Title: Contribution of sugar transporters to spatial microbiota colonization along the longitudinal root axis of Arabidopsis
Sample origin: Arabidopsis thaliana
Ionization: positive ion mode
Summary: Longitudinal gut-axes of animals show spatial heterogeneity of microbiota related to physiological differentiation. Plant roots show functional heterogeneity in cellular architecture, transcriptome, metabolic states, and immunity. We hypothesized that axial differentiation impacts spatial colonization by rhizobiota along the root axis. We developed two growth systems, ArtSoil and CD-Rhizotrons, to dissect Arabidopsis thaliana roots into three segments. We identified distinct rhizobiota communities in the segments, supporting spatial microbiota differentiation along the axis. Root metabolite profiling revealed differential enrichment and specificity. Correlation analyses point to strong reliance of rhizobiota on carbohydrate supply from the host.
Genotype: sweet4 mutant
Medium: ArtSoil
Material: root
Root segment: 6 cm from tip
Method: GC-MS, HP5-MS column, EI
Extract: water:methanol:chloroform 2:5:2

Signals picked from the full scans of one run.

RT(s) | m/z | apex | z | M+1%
617 | 290.1 | 3.5e3 | 1 | 28
617 | 86.0 | 2.8e3 | - | -
617 | 175.0 | 2.7e3 | - | -
617 | 176.0 | 1.3e3 | - | -
618 | 144.0 | 1.5e3 | - | -
619 | 257.0 | 1.9e3 | 1 | 26
620 | 129.0 | 2.3e3 | - | -
620 | 185.1 | 2.1e3 | - | -
620 | 113.0 | 1.4e3 | - | -
622 | 350.1 | 1.6e3 | 1 | 25
622 | 182.0 | 1.3e3 | - | -
622 | 142.0 | 1.7e3 | - | -
623 | 159.0 | 1.3e3 | - | -
623 | 185.1 | 1.8e3 | - | -
623 | 129.1 | 3.0e3 | - | -
624 | 205.1 | 1.4e3 | 1 | 25
624 | 201.0 | 1.9e3 | 1 | 22
626 | 257.1 | 3.6e3 | - | -
627 | 142.0 | 3.1e3 | - | -
628 | 258.1 | 2.2e3 | 1 | 30
630 | 156.0 | 2.3e3 | - | -
631 | 117.0 | 5.9e3 | - | -
631 | 129.0 | 2.5e3 | - | -
631 | 201.0 | 1.3e3 | - | -
631 | 229.1 | 6.4e3 | 1 | 19
631 | 132.0 | 3.3e3 | - | -
631 | 146.1 | 2.3e3 | - | -
631 | 83.0 | 1.6e3 | - | -
631 | 185.0 | 1.5e3 | - | -
632 | 142.0 | 2.9e3 | - | -
634 | 103.0 | 4.0e3 | - | -
634 | 85.0 | 2.0e3 | - | -
634 | 108.9 | 1.4e3 | - | -
634 | 116.0 | 1.5e3 | - | -
634 | 224.0 | 9.0e3 | 1 | 16
634 | 115.0 | 2.7e3 | - | -
634 | 83.0 | 2.3e3 | - | -
634 | 352.1 | 2.1e3 | 1 | 34
634 | 171.0 | 1.4e3 | - | -
634 | 283.1 | 5.4e3 | 1 | 29
634 | 337.1 | 2.8e3 | 1 | 27
634 | 82.0 | 2.3e3 | - | -
634 | 195.0 | 1.3e3 | 1 | 23
634 | 129.1 | 7.4e3 | - | -
634 | 70.0 | 2.3e3 | - | -
635 | 157.1 | 5.2e3 | 1 | 13
635 | 111.0 | 2.1e3 | - | -
635 | 88.0 | 1.3e3 | - | -
636 | 252.0 | 5.0e3 | - | -
636 | 211.0 | 1.8e3 | 1 | 22
636 | 209.0 | 2.8e3 | 1 | 22
636 | 98.0 | 1.9e3 | - | -
636 | 128.0 | 1.8e3 | - | -
638 | 146.1 | 3.4e3 | - | -
638 | 187.1 | 2.7e3 | - | -
638 | 174.1 | 1.4e3 | - | -
638 | 350.1 | 5.2e3 | - | -
638 | 351.1 | 2.2e3 | - | -
639 | 142.0 | 2.3e3 | - | -
639 | 144.0 | 2.1e3 | - | -
640 | 160.0 | 1.4e3 | - | -
642 | 141.0 | 1.7e3 | - | -
643 | 255.1 | 5.5e3 | 1 | 28
643 | 71.1 | 1.2e4 | - | -
643 | 72.1 | 1.0e4 | - | -
646 | 229.0 | 1.5e3 | - | -
647 | 139.0 | 1.9e3 | - | -
647 | 253.0 | 2.9e3 | - | -
647 | 136.0 | 1.5e3 | - | -
647 | 211.0 | 6.2e3 | 1 | 16
647 | 179.0 | 4.6e3 | 1 | 19
649 | 142.0 | 4.7e3 | - | -
649 | 68.0 | 1.3e3 | - | -
649 | 206.0 | 3.9e3 | - | -
649 | 283.1 | 2.2e3 | - | -
649 | 337.1 | 2.0e3 | - | -
649 | 352.1 | 1.5e3 | 1 | 35
650 | 100.0 | 2.4e3 | - | -
652 | 146.0 | 1.3e3 | - | -
653 | 505.1 | 2.4e3 | 1 | 39
653 | 382.9 | 1.6e3 | - | -
653 | 327.0 | 1.1e4 | 1 | 33
653 | 415.1 | 1.0e4 | 1 | 37
653 | 341.0 | 6.8e3 | 1 | 35
653 | 503.2 | 6.2e3 | - | -
653 | 399.0 | 4.0e3 | 1 | 34
654 | 504.1 | 3.4e3 | - | -
654 | 324.9 | 1.9e3 | - | -
654 | 271.1 | 6.0e3 | 1 | 22
654 | 70.0 | 2.4e3 | - | -
654 | 98.0 | 3.1e3 | - | -
654 | 200.0 | 1.7e3 | - | -
655 | 71.1 | 3.8e3 | - | -
655 | 99.0 | 1.9e3 | - | -
655 | 85.0 | 2.9e3 | - | -
655 | 116.0 | 2.5e3 | - | -
655 | 172.9 | 1.4e3 | - | -
655 | 132.0 | 2.1e3 | - | -
655 | 150.0 | 2.1e3 | - | -
655 | 101.0 | 1.0e4 | 1 | 15
